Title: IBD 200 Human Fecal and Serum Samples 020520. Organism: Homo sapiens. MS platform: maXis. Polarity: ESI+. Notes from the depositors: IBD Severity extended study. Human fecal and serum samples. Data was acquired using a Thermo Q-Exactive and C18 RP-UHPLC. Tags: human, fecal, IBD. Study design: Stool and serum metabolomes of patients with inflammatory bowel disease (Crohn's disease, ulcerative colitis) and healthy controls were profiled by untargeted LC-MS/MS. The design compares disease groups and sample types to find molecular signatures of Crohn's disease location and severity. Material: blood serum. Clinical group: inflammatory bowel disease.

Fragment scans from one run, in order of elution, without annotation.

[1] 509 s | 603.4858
89.0602 53; 277.1432 49; 321.2122 558; 322.2152 109;
339.1480 54; 339.2212 999; 340.2251 157; 357.2310 271;
358.2319 52; 543.3461 45

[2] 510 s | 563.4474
69.0707 23; 97.0663 33; 111.1192 53; 149.1339 27;
247.1678 169; 247.2442 56; 266.2527 36; 339.2520 999;
340.2546 236; 341.2548 27; 529.5007 44; 560.1282 46;
560.3429 23; 560.4012 55; 561.1312 64; 561.4105 32

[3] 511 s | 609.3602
89.0586 307; 200.9541 999; 607.3206 623; 607.4038 344

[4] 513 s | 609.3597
83.0855 599; 89.0594 673; 132.9896 683; 184.0706 999;
200.9538 715; 226.9503 746; 263.2597 673; 418.2690 673

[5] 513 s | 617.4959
89.0604 50; 121.1026 53; 270.9779 64; 287.9540 52;
289.9436 97; 331.9576 82; 332.9374 60; 333.9521 80;
351.9655 84; 352.9433 57; 353.9571 64; 373.9658 82;
393.9775 177; 415.9744 72; 416.9550 49; 455.9882 126;
457.9745 69; 475.9912 148; 477.9896 264; 540.0040 999;
558.0200 371; 559.1323 46; 583.4086 45; 599.4675 102;
600.4770 64; 614.3547 44; 614.4352 55; 615.4622 866

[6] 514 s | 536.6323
241.9266 221; 255.1569 999; 355.0683 514; 371.2198 221;
505.9803 217

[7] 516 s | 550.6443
218.9178 999; 264.8354 863

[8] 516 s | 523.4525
64.9767 201; 80.9477 345; 81.0706 297; 87.0463 199;
90.9753 159; 95.0846 257; 97.1016 195; 99.0812 208;
101.0597 373; 102.0700 210; 104.1069 370; 107.0869 200;
109.1012 196; 111.0451 365; 121.0998 161; 123.0424 207;
124.0886 157; 129.0558 204; 161.1343 201; 184.0750 999;
195.1001 162; 245.2270 159; 262.9239 176; 270.3176 185;
469.4022 174; 487.3791 237; 507.4234 276; 520.3404 182

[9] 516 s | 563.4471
181.0296 42; 247.1643 50; 281.1746 37; 283.1895 95;
339.2516 999; 340.2555 207; 560.1365 54; 560.3066 50;
561.1304 70

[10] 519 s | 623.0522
269.9394 57; 331.9536 98; 351.9634 108; 393.9732 138;
413.9775 112; 415.9732 107; 455.9917 190; 457.9906 58;
475.9987 129; 477.9880 390; 478.9875 74; 540.0072 999;
541.0072 67; 558.0173 244

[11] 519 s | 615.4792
83.0831 315; 89.0586 342; 151.0879 236; 305.1383 224;
337.2529 293; 599.4647 490; 613.3436 999; 613.4475 490

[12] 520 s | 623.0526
289.9434 61; 351.9595 68; 393.9725 153; 413.9797 140;
415.9732 97; 455.9856 180; 457.9842 56; 475.9944 192;
477.9884 377; 540.0068 999; 541.0135 136; 558.0171 304;
559.0132 58

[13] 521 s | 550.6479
89.0603 937; 137.1338 895; 216.9246 999; 481.2692 604

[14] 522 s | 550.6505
199.0223 496; 265.1007 566; 298.3483 999; 517.3050 551

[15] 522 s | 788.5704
89.0601 86; 124.9993 60; 177.1143 72; 184.0737 999;
289.1149 52; 539.3884 57; 541.1031 54

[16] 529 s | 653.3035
89.0581 77; 99.0248 73; 133.0856 49; 147.1160 145;
197.0005 47; 255.0216 61; 311.2886 54; 315.0673 34;
329.0962 183; 353.0055 122; 385.1681 57; 409.0638 357;
411.0619 110; 465.1193 43; 485.0947 55; 541.1561 395;
542.1600 192; 543.1597 39; 544.1622 42; 597.2189 999;
598.2253 465; 599.2260 78; 619.4262 54

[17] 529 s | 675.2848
133.0891 119; 177.1143 175; 184.0736 102; 200.9524 156;
232.1362 83; 359.2284 102; 407.1412 999; 408.1447 149;
409.1697 99; 505.3002 86; 559.3348 123; 637.4335 170;
638.2490 89; 639.4495 137; 640.4677 82; 641.4604 116

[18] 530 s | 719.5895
89.0594 129; 103.0745 65; 109.0755 77; 133.0852 150;
184.0734 363; 185.0782 57; 191.1316 49; 230.1495 60;
244.1623 51; 407.1363 98; 408.1450 59; 463.9225 51;
549.3157 55; 565.3497 49; 660.4158 84; 675.2631 999;
676.2625 396; 677.2679 107; 678.2775 53

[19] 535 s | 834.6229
134.0900 50; 177.1096 48; 184.0747 100; 199.1013 39;
200.9523 65; 236.2382 391; 237.2412 55; 254.2555 95;
264.2699 87; 463.4723 49; 474.4634 139; 475.4683 73;
492.4761 999; 493.4804 292; 567.2988 40; 816.5887 145;
817.5862 154; 818.5838 48

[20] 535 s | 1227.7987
126.0532 50; 186.0773 72; 204.0888 612; 205.0908 116;
264.2703 49; 366.1405 173; 367.1441 53; 502.4992 162;
503.5029 49; 520.5088 999; 521.5111 462; 522.5124 125;
538.5168 362; 539.5237 208; 682.5572 108; 683.5610 54;
690.2425 74; 844.6118 241; 845.6165 60; 862.6240 78;
1006.6656 307; 1007.6728 247; 1008.6768 52; 1024.6747 236;
1025.6793 77; 1026.7054 66; 1209.7306 104; 1210.7554 94

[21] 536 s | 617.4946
186.0752 52; 227.1314 32; 264.2663 96; 269.9326 53;
329.9631 48; 331.0128 32; 331.9574 32; 336.9462 43;
337.2404 83; 338.2610 36; 339.2451 69; 354.9290 31;
373.9699 55; 393.9709 224; 395.9740 43; 413.9778 98;
415.9702 120; 416.9635 33; 422.4755 32; 455.9824 187;
457.9951 42; 475.9948 172; 477.9883 313; 540.0046 999;
558.0161 368; 602.0191 36; 615.3901 39; 615.4630 993

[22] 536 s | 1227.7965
126.0545 47; 204.0878 624; 205.0894 43; 366.1422 250;
502.5111 52; 520.5092 999; 521.5104 285; 522.5174 118;
528.1927 74; 538.5176 501; 539.5214 195; 546.2055 41;
682.5623 124; 690.2415 119; 700.5714 38; 701.5777 72;
844.6083 216; 845.6182 111; 862.6306 85; 863.6373 83;
1006.6704 260; 1007.6911 98; 1008.6807 76; 1024.6770 78;
1025.6768 76; 1209.7472 63; 1210.7537 89

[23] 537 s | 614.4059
89.0600 929; 138.0561 394; 204.0922 510; 237.1053 308;
329.2408 560; 333.2043 409; 337.2411 999; 355.0879 293;
361.2349 293; 417.2498 379; 437.2106 293; 439.3489 363;
485.1246 288; 495.2209 288; 502.4960 449; 611.3459 989;
611.4251 394; 612.3089 500

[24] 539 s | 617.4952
125.9950 81; 138.0560 230; 168.0672 89; 186.0774 53;
204.0859 92; 252.2661 54; 264.2699 205; 265.2728 79;
335.2195 84; 337.2318 147; 339.2476 404; 340.2516 58;
351.9630 107; 366.1440 64; 393.9755 116; 413.9784 189;
415.9718 69; 455.9951 115; 457.9886 65; 475.9931 120;
477.9890 347; 490.4961 66; 520.5116 96; 540.0082 999;
558.0172 209; 565.4584 58; 614.3475 64; 615.4629 206

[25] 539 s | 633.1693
73.0484 939; 133.0867 952; 149.0467 459; 223.0700 574;
225.0421 473; 287.0079 480; 300.0583 459; 329.2401 743;
355.0676 999; 356.0621 480; 357.0708 662; 360.0275 459;
374.0927 554; 391.0910 392; 401.2558 567; 431.0911 419;
519.2720 425; 630.6996 425

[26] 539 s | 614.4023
97.0994 112; 138.0562 543; 168.0673 330; 186.0787 299;
204.0868 356; 205.0926 141; 223.0654 377; 224.0614 153;
264.2665 430; 285.0094 225; 337.2356 294; 339.2510 326;
355.0703 999; 356.0697 636; 357.0637 440; 358.0736 205;
366.1402 196; 371.1006 483; 372.1018 213; 373.1006 479;
374.1017 122; 429.0946 188; 430.0871 166; 446.1209 140;
502.5027 122; 520.5100 471; 611.3513 249; 611.4371 164

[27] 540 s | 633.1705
158.9642 197; 223.0630 521; 224.0689 251; 225.0374 194;
225.0651 246; 281.0554 344; 283.0528 166; 287.0094 483;
288.0066 207; 293.1707 175; 341.0197 183; 343.0208 161;
355.0687 789; 356.0732 314; 357.0677 999; 358.0709 445;
359.0660 257; 361.0245 172; 361.0800 186; 371.1038 227;
372.1018 210; 373.0959 257; 375.0824 166; 631.5033 248

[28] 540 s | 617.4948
138.0575 127; 264.2686 255; 265.2723 145; 269.9366 104;
288.0106 84; 331.9613 100; 337.2346 152; 338.2402 66;
339.2487 746; 340.2522 291; 349.9548 75; 351.9645 66;
355.0719 68; 356.0758 78; 357.0664 70; 358.0681 84;
393.9762 267; 395.9628 91; 413.9762 120; 415.9749 164;
455.9915 169; 457.9772 76; 475.9914 236; 477.9883 297;
540.0042 999; 558.0187 329; 614.4376 58; 615.4553 241

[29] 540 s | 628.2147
73.0479 133; 121.0616 46; 149.0466 65; 223.0647 537;
224.0622 82; 225.0452 200; 266.9987 295; 268.9816 49;
281.0511 145; 282.0578 83; 285.0102 280; 286.0122 48;
297.0873 117; 299.0671 286; 300.0634 126; 341.0171 92;
342.0180 59; 355.0708 999; 356.0692 231; 357.0674 212;
359.0281 211; 360.0291 85; 361.0257 49; 371.1004 370;
372.1147 65; 373.1045 56; 429.0908 47; 626.3485 59

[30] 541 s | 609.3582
73.0303 88; 73.0458 122; 167.0627 77; 184.8917 152;
216.9204 95; 223.0650 450; 266.9983 230; 267.9985 89;
281.0497 198; 283.1579 77; 285.0112 752; 286.0098 80;
299.0670 205; 301.0595 114; 341.0155 123; 355.0707 999;
356.0712 252; 359.0302 243; 360.0255 140; 371.1030 564;
373.0974 85; 429.0903 112; 607.3207 115; 607.4114 89

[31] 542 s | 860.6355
147.1072 70; 184.0750 130; 262.2538 928; 263.2552 114;
280.2659 86; 459.9476 43; 489.4830 50; 500.4784 180;
502.5011 49; 518.4939 999; 519.5005 315; 661.4275 61;
680.5411 44; 842.5959 160; 843.6046 66

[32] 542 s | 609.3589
149.0466 276; 167.0686 397; 223.0641 586; 279.2375 195;
281.0541 229; 285.0112 295; 355.0715 999; 356.0674 192;
359.0331 358; 371.1011 155; 433.3614 350; 552.4078 158;
603.3268 208; 607.3217 289

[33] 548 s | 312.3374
67.0541 152; 69.0695 138; 74.0595 338; 88.0761 999;
93.0688 173; 95.0857 203; 97.1040 170; 102.0911 672;
121.1016 177; 125.0949 168; 142.1620 182; 149.1365 152;
228.2274 142; 242.2508 166

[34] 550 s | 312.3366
74.0606 248; 83.0854 298; 88.0749 999; 89.0784 219;
102.0913 897; 121.0995 391; 123.1159 184; 130.1227 309;
135.1175 424; 171.1930 181; 172.1701 225; 256.2601 204

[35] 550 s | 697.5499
86.0979 158; 89.0591 50; 131.1070 59; 133.0855 76;
146.9828 277; 147.1017 64; 184.0721 48; 297.1298 43;
312.2946 93; 322.1730 45; 361.3295 49; 474.4660 85;
492.4934 48; 514.4620 999; 515.4600 441; 592.0247 42;
622.3936 47; 638.4516 944; 639.4539 422; 640.4531 78;
641.4480 47; 661.4539 51; 663.4645 54; 664.4597 56;
694.6134 81; 695.5054 44

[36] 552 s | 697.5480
86.0955 17; 101.0608 12; 133.0870 31; 146.9820 44;
177.1111 21; 184.0778 14; 242.8472 18; 257.1401 11;
279.1674 14; 357.1628 13; 360.3236 999; 361.3249 257;
492.4787 15; 514.4594 324; 515.4633 104; 516.4598 28;
638.4528 349; 639.4546 134; 640.4536 18; 663.4518 15;
694.6105 24; 695.6104 13

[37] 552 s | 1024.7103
191.1291 14; 252.2685 20; 256.2677 12; 264.2676 167;
265.2758 27; 490.4979 25; 491.5001 11; 502.4995 106;
503.5006 37; 520.5081 999; 520.6514 14; 521.5120 338;
522.5156 61; 523.5142 15; 538.5146 97; 539.5302 54;
590.7850 12; 639.4637 13; 682.5579 44; 683.5620 30;
697.5159 28; 700.5754 12; 844.6147 29; 845.6159 67;
846.6306 19; 1006.6627 153; 1007.6645 85; 1008.6889 37

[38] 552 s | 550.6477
110.1073 693; 378.4068 905; 515.4476 729; 548.4255 999;
548.5178 752

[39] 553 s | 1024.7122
253.1552 21; 264.2683 221; 361.3262 23; 502.4966 81;
504.5223 29; 520.5083 999; 521.4510 24; 521.5126 417;
522.5135 77; 539.5164 29; 682.5638 80; 697.5303 22;
844.6188 67; 845.6099 39; 862.6326 42; 1006.6548 174;
1007.6711 69; 1008.6640 46

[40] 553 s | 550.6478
109.0659 999; 179.1175 616; 378.4165 777

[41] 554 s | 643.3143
181.0994 126; 237.1096 195; 325.2116 128; 343.2235 132;
361.2322 999; 362.2365 189; 363.2377 140; 375.1787 116;
409.2575 142; 640.4187 138; 640.4692 183; 641.4694 503

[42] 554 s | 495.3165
123.0414 774; 184.8901 627; 193.0838 999; 202.9028 588;
211.0915 597; 233.1131 686

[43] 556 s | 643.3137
73.0279 52; 107.0176 52; 128.9517 52; 188.1059 53;
271.1578 64; 361.2338 999; 362.2407 62; 417.3744 66;
640.0150 51; 640.3474 88; 640.4547 71; 641.3295 111;
641.4730 461

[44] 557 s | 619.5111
289.9471 24; 303.2296 20; 329.9599 26; 331.9521 45;
333.9460 21; 337.2354 171; 338.2429 35; 339.2505 999;
340.2552 209; 341.2571 35; 353.9517 25; 391.9690 19;
393.9721 83; 395.9685 18; 411.9738 23; 413.9749 63;
415.9771 40; 416.9572 20; 455.9851 96; 457.9778 29;
475.9904 87; 477.9932 198; 478.9845 31; 540.0051 482;
541.0088 48; 558.0165 208; 559.0161 30; 617.4744 332

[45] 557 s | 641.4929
109.0742 40; 177.1098 48; 179.1158 41; 184.8916 55;
267.1182 55; 341.2066 36; 359.2137 123; 361.2334 999;
362.2324 138; 363.2325 62; 639.4030 44; 639.4524 267

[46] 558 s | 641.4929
109.0770 41; 153.0039 63; 283.2634 49; 288.1411 42;
311.2923 59; 359.2186 84; 361.2317 999; 362.2343 189;
638.6057 40; 639.4608 53

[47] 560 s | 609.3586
181.0851 679; 209.0841 459; 223.0942 406; 355.0727 673;
550.2691 406; 607.3221 999; 607.3802 393

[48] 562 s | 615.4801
104.1072 38; 133.0844 40; 166.0953 31; 303.2297 38;
320.2378 37; 335.2201 34; 337.2351 263; 338.2373 51;
339.2518 999; 340.2551 67; 612.3528 33; 613.3401 240;
613.4345 38

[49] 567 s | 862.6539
184.0728 15; 252.2700 37; 253.2730 10; 256.2603 11;
264.2691 635; 265.2726 123; 282.2790 58; 283.2783 14;
490.5008 52; 502.4981 193; 503.4990 55; 504.5027 24;
520.5080 999; 521.5121 415; 522.5143 61; 523.5190 10;
538.5175 40; 539.5279 12; 664.4586 11; 682.5594 21;
683.5618 21; 723.5491 13; 844.6096 220; 845.6151 121;
846.6083 34

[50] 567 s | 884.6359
147.1245 912; 490.0597 840; 686.8004 999

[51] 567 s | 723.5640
86.0977 58; 89.0574 35; 133.0863 67; 143.1075 49;
146.9809 144; 180.1091 41; 184.0728 239; 187.9293 35;
191.1287 60; 412.7400 41; 449.2796 34; 484.9756 36;
500.4953 37; 540.4791 726; 541.4799 292; 542.4786 99;
657.3578 35; 664.4670 999; 665.4684 410; 666.4705 59;
685.4324 106; 720.5312 55; 721.3735 49
